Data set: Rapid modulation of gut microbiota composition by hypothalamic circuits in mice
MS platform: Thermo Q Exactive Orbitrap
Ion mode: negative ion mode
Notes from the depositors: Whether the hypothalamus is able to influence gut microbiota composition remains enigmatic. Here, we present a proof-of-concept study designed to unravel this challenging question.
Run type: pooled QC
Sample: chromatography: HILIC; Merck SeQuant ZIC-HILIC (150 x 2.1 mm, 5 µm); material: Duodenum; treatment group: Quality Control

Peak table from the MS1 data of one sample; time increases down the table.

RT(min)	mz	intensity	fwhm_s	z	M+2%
3.62	247.063	1.8e5	20	-	-
3.62	210.026	1.3e5	20	-	-
3.62	187.043	8.1e4	33	-	-
3.62	279.102	7.5e4	20	-	-
3.62	117.057	6.8e4	39	-	-
3.62	162.041	5.3e4	23	-	-
3.62	90.995	5.2e4	23	-	-
3.62	648.344	5.2e4	39	-	-
3.62	161.027	4.8e4	16	-	-
3.62	373.173	4.7e4	13	-	-
3.62	517.284	3.5e4	29	-	-
3.62	89.003	3.4e4	36	-	-
3.62	128.011	3.2e4	20	-	-
3.62	244.986	3.2e4	33	-	-
3.62	243.062	3.0e4	26	-	-
3.68	68.996	8.0e5	13	-	-
3.68	148.025	4.3e5	16	-	-
3.68	699.499	4.0e5	39	1	15
3.68	330.024	3.8e5	16	1	-
3.68	192.034	2.7e5	16	-	-
3.68	414.065	2.2e5	10	-	-
3.68	485.166	9.8e4	20	-	-
3.68	203.998	8.1e4	20	-	-
3.68	329.147	7.4e4	13	-	-
3.68	492.227	7.0e4	26	-	-
3.68	146.037	6.1e4	23	-	-
3.68	182.924	5.7e4	36	-	-
3.68	146.036	5.0e4	26	-	-
3.68	717.474	4.4e4	29	-	-
3.68	153.032	4.2e4	36	-	-
3.68	119.025	3.7e4	46	-	-
3.73	134.866	8.9e5	42	-	-
3.73	131.047	8.5e5	13	-	-
3.73	150.036	6.6e5	20	-	-
3.73	232.065	6.6e5	13	1	-
3.73	194.043	5.1e5	13	-	-
3.73	265.067	4.7e5	13	-	-
3.73	136.864	4.3e5	39	-	-
3.73	245.984	3.4e5	16	-	-
3.73	268.031	3.0e5	20	-	-
3.73	280.078	3.0e5	10	-	-
3.73	88.041	2.1e5	13	-	-
3.73	217.083	1.8e5	16	-	-
3.73	236.005	1.5e5	23	-	-
3.73	286.041	1.4e5	20	-	-
3.73	365.132	1.4e5	13	-	-
3.73	248.078	1.3e5	13	-	-
3.73	246.098	1.2e5	13	-	-
3.73	302.136	1.1e5	16	-	-
3.73	398.131	1.1e5	16	-	-
3.73	63.993	1.1e5	20	-	-
3.73	107.995	8.9e4	13	-	-
3.73	734.464	7.6e4	13	-	-
3.73	138.861	6.2e4	49	-	-
3.73	62.985	6.0e4	13	-	-
3.73	187.073	4.8e4	13	-	-
3.73	138.057	4.5e4	20	-	-
3.73	190.055	3.6e4	52	-	-
3.73	182.971	3.1e4	29	-	-
3.73	173.048	2.8e4	23	-	-
3.79	498.305	5.6e5	33	-	-
3.79	671.466	4.5e5	36	1	15
3.79	304.097	3.4e5	16	-	-
3.79	367.093	2.5e5	13	-	-
3.79	228.985	1.9e5	42	-	-
3.79	444.210	1.6e5	13	-	-
3.79	335.135	1.2e5	20	-	-
3.79	403.161	8.9e4	20	-	-
3.79	762.497	7.4e4	16	-	-
3.79	186.042	7.0e4	16	-	-
3.79	379.163	6.5e4	20	-	-
3.79	311.038	6.1e4	13	-	-
3.79	232.047	3.7e4	13	-	-
3.79	92.975	3.5e4	55	-	-
3.79	164.073	3.4e4	23	-	-
3.84	86.000	9.4e5	19	-	-
3.84	142.052	3.3e5	16	-	-
3.84	333.028	1.6e5	23	-	-
3.84	176.003	9.4e4	23	-	-
3.84	145.015	7.3e4	26	-	-
3.84	803.396	6.4e4	16	1	-
3.84	61.990	5.3e4	13	-	-
3.84	198.042	4.8e4	26	-	-
3.84	314.172	4.3e4	20	-	-
3.84	158.992	2.9e4	26	-	-
3.90	393.065	1.0e5	26	-	-
3.90	690.320	1.0e5	55	-	-
3.90	340.074	8.8e4	13	-	-
3.90	231.045	8.3e4	13	-	-
3.90	181.996	5.6e4	20	-	-
3.90	332.081	5.2e4	16	-	-
3.90	121.031	4.9e4	36	-	-
3.90	453.305	3.8e4	78	-	-
3.90	403.307	3.8e4	49	-	-
3.95	91.001	6.4e5	39	-	-
3.95	647.345	6.9e4	19	-	-
3.95	106.006	5.4e4	153	-	-
3.95	373.151	4.4e4	13	-	-
3.95	392.175	4.2e4	20	-	-
3.95	532.302	3.7e4	16	-	-
3.95	92.011	3.5e4	36	-	-
3.95	247.040	3.4e4	19	-	-
4.00	499.308	3.8e5	23	-	-
4.00	498.339	2.0e5	39	-	-
4.00	397.096	1.5e5	19	1	-
4.00	349.151	1.4e5	13	-	-
4.00	277.507	5.0e4	46	-	-
4.00	70.948	2.7e4	33	-	-
4.06	68.996	8.5e5	26	-	-
4.06	258.991	4.3e5	23	1	-
4.06	90.981	1.4e5	65	-	-
4.06	507.222	1.4e5	13	-	-
4.06	499.331	1.3e5	52	-	-
4.06	498.349	1.2e5	36	-	-
4.06	543.278	8.8e4	13	-	-
4.06	249.055	8.1e4	13	-	-
4.06	313.086	4.7e4	19	-	-
4.11	194.998	2.8e5	16	-	-
4.11	176.057	1.8e5	13	-	-
4.11	502.290	1.6e5	33	-	-
4.11	183.001	1.2e5	52	-	-
4.11	479.149	1.2e5	19	-	-
4.11	306.102	1.2e5	23	-	-
4.11	498.360	8.5e4	36	-	-
4.11	201.024	7.7e4	13	-	-
4.11	140.011	6.3e4	127	-	-
4.11	182.924	5.2e4	16	-	-
4.11	179.036	4.4e4	42	-	-
4.11	228.901	3.8e4	49	-	-
4.11	125.037	3.3e4	39	-	-
4.11	178.052	2.9e4	39	-	-
4.22	329.031	1.9e5	20	-	-
4.22	209.067	1.7e5	39	-	-
4.22	91.991	1.2e5	16	-	-
4.22	373.173	9.8e4	16	-	-
4.22	221.013	5.7e4	39	-	-
4.27	484.274	2.6e5	33	1	-
4.27	394.154	1.9e5	23	-	-
4.27	173.058	1.3e5	16	-	-
4.27	494.312	1.3e5	13	-	-
4.27	758.394	5.7e4	13	-	-
4.27	191.057	4.7e4	13	-	-
4.27	181.019	3.1e4	62	-	-
4.27	512.578	3.0e4	13	-	-
4.33	217.083	4.1e5	23	-	-
4.33	128.070	1.6e5	20	-	-
4.33	716.382	1.4e5	16	1	-
4.33	259.093	1.4e5	26	-	-
4.33	322.133	4.8e4	20	-	-
4.38	512.229	2.9e5	23	-	-
4.38	208.029	8.1e4	16	-	-
4.38	152.000	4.5e4	85	-	-
4.44	312.095	8.2e5	20	1	-
4.44	556.333	3.8e5	16	1	-
4.44	478.211	8.1e4	16	-	-
4.44	186.078	5.7e4	36	-	-
4.44	253.060	5.0e4	13	-	-
4.49	528.262	2.7e5	16	1	-
4.49	218.067	2.6e5	16	-	-
4.49	160.045	2.3e5	65	-	-
4.49	329.103	2.3e5	23	-	-
4.49	771.522	1.2e5	19	-	-
4.49	511.255	1.1e5	33	-	-
4.49	371.194	9.5e4	13	-	-
4.49	769.505	9.4e4	36	1	-
4.49	280.078	8.0e4	26	-	-
4.49	376.119	5.3e4	13	-	-
4.49	378.160	5.0e4	19	-	-
4.49	521.238	4.0e4	16	-	-
4.49	206.997	3.2e4	16	-	-
4.55	171.009	9.9e5	16	-	-
4.55	773.537	5.8e5	19	1	-
4.55	103.005	4.5e5	49	-	-
4.55	241.058	3.6e5	16	1	-
4.55	173.006	2.8e5	16	-	-
4.55	282.066	2.6e5	13	-	-
4.55	225.063	2.6e5	26	-	-
4.55	330.024	2.5e5	52	-	-
4.55	510.253	1.9e5	39	-	-
4.55	91.991	1.6e5	33	-	-
4.55	270.145	1.3e5	16	-	-
4.55	359.158	1.2e5	33	-	-
4.55	251.060	1.1e5	19	-	-
4.55	401.146	8.0e4	13	-	-
4.55	385.210	7.8e4	19	-	-
4.55	376.144	7.6e4	19	-	-
4.55	156.965	5.1e4	13	-	-
4.55	183.042	4.2e4	16	-	-
4.55	561.275	4.1e4	26	-	-
4.60	745.504	8.9e5	19	1	-
4.60	135.027	5.8e5	13	-	-
4.60	775.551	2.9e5	23	1	-
4.60	288.120	2.3e5	19	-	-
4.60	135.040	1.9e5	10	-	-
4.60	156.031	1.6e5	16	-	-
4.60	289.015	1.5e5	42	-	-
4.60	241.047	1.1e5	16	-	-
4.60	439.161	8.3e4	23	-	-
4.60	267.048	8.2e4	13	-	-
4.60	351.116	7.8e4	16	-	-
